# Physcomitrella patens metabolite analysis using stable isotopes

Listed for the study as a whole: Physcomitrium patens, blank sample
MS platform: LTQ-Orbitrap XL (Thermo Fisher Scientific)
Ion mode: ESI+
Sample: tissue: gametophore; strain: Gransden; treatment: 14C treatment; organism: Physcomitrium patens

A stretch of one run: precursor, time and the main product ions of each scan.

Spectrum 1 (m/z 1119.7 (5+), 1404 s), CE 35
10 to 50%: 1085.2 1086.0 1090.1 1092.8 1101.1 1104.5 1283.7 1284.4 1311.4 1313.6 1318.5 1329.4 1332.6 1333.5 1335.7 1337.5 1338.9 1348.5 1349.3 1351.3 1353.4 1356.6 1361.5 1362.5 1366.0 1366.8 1370.9 1373.2 1374.6 1377.3. over 50%: 1336.7 1357.5 1358.1 1358.8 1370.0 1373.9.

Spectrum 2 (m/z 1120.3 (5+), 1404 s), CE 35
10 to 50%: 1085.8 1086.9 1100.0 1102.4 1107.5 1280.7 1284.4 1285.5 1326.6 1327.8 1329.4 1330.3 1332.5 1333.4 1336.3 1337.3 1338.3 1342.5 1349.7 1353.5 1354.4 1355.3 1360.1 1362.1 1363.1 1366.4 1367.2 1370.7 1371.6 1375.0 1375.9 1377.2 1378.1. over 50%: 1358.0 1358.9 1374.3.

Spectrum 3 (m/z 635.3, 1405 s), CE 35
up to 10%: 468.2 480.2 481.2 498.2 499.2 589.3 590.3. over 50%: 617.2 618.2.

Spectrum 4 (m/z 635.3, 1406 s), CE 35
up to 10%: 469.2 481.2 499.2 590.4. 10 to 50%: 617.3. over 50%: 618.3.

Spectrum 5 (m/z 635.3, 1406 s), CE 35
up to 10%: 469.3 481.3 482.2 499.2 500.2 590.3 591.4 617.7. over 50%: 618.5 619.3.

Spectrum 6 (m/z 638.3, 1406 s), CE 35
up to 10%: 482.2 500.2 501.3 592.4. 10 to 50%: 619.3. over 50%: 620.3.

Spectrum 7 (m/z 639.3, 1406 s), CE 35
up to 10%: 483.3 501.3 502.3 593.3 619.8. 10 to 50%: 620.6. over 50%: 621.3.

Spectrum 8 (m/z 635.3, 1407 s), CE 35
up to 10%: 468.2 480.2 481.3 498.2 499.2 589.2 590.3. over 50%: 617.2 618.3.

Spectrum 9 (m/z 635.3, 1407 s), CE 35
up to 10%: 468.2 469.3 480.3 481.3 498.1 499.2 590.3. over 50%: 617.3 618.3.

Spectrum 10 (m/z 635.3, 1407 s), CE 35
up to 10%: 481.3 482.3 499.2 500.2 591.3. 10 to 50%: 618.2. over 50%: 619.3.

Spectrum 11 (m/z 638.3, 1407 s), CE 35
up to 10%: 482.3 483.2 500.2 501.3 592.4 618.7. 10 to 50%: 619.5. over 50%: 620.3.

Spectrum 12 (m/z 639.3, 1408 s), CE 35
up to 10%: 483.2 501.2 502.3 593.3. 10 to 50%: 620.4. over 50%: 621.3.

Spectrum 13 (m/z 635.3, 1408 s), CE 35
up to 10%: 468.2 480.2 481.2 498.2 499.2 589.3. over 50%: 617.2 618.2.

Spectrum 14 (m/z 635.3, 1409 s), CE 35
up to 10%: 468.3 469.3 480.3 481.3 498.2 499.3 590.3. over 50%: 617.3 618.2.

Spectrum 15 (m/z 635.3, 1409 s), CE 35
up to 10%: 481.3 482.3 499.2 500.2 591.3 617.7. 10 to 50%: 618.5. over 50%: 619.3.

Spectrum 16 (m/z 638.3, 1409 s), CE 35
up to 10%: 482.2 483.3 500.2 501.3 591.3 592.4. over 50%: 619.4 620.3.

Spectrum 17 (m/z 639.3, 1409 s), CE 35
up to 10%: 483.3 501.2 502.2 593.3. over 50%: 621.2.

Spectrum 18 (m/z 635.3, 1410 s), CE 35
up to 10%: 468.1 480.2 481.3 498.1 499.3 589.2 590.4. over 50%: 617.2 618.2.

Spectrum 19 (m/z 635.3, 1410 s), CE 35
up to 10%: 480.3 481.3 498.2 499.2 590.4. 10 to 50%: 617.5. over 50%: 618.3.

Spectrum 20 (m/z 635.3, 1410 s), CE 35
up to 10%: 469.3 481.3 482.3 499.2 500.3 590.5 591.3. over 50%: 618.4 619.3.

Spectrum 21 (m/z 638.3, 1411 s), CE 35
up to 10%: 482.4 483.3 500.2 501.3 591.3 592.3 618.7. 10 to 50%: 619.5. over 50%: 620.3.

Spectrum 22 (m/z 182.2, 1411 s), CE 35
up to 10%: 83.1. over 50%: 100.0.

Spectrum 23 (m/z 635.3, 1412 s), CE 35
up to 10%: 468.2 480.2 481.3 498.2 499.3 589.3 590.4. over 50%: 617.3 618.3.

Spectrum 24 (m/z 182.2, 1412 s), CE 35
up to 10%: 83.0. over 50%: 100.1.

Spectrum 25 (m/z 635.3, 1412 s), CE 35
up to 10%: 469.3 480.3 481.2 498.2 499.2 590.3. 10 to 50%: 617.4. over 50%: 618.3.

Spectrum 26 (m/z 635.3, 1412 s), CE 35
up to 10%: 481.3 482.3 499.2 500.2 590.4 591.3. over 50%: 618.3 619.2.

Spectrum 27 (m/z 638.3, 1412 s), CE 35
up to 10%: 482.3 483.2 500.2 501.2 591.3 592.3. over 50%: 619.2 620.2.

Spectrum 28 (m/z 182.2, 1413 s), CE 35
up to 10%: 83.0 101.2. over 50%: 100.0.

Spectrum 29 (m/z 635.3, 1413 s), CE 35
up to 10%: 468.2 480.3 498.2 589.3. over 50%: 617.2.

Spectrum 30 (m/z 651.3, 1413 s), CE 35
up to 10%: 414.2 514.1 605.3. over 50%: 633.2.

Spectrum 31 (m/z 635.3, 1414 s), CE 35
up to 10%: 469.2 480.4 481.4 498.2 499.3 589.3 590.4 608.3. over 50%: 617.4 618.3.

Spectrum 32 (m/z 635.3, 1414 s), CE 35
up to 10%: 481.3 482.2 499.3 500.3 590.3 591.3 609.3. over 50%: 618.5 619.3.

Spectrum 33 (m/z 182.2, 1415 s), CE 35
up to 10%: 83.1. 10 to 50%: 101.0. over 50%: 100.0.

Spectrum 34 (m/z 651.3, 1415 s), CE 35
up to 10%: 414.3 514.2 605.3. over 50%: 633.2.

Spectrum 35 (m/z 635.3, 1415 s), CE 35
up to 10%: 468.2 480.2 498.3 589.2 607.3. over 50%: 617.2.

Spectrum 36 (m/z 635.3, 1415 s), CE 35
up to 10%: 469.2 480.2 481.3 498.2 499.2 589.3 590.3 608.2. 10 to 50%: 617.2. over 50%: 618.2.

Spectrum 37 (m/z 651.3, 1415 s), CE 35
up to 10%: 414.2 415.3 514.3 515.2 605.3 606.3. 10 to 50%: 633.3. over 50%: 634.2.

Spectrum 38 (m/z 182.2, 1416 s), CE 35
up to 10%: 101.2. 10 to 50%: 83.0. over 50%: 100.1.

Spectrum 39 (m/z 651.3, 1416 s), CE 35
up to 10%: 414.3 514.2 605.3. over 50%: 633.2.

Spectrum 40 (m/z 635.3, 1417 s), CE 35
up to 10%: 472.2 480.2 498.2 589.3 607.3. over 50%: 617.2.
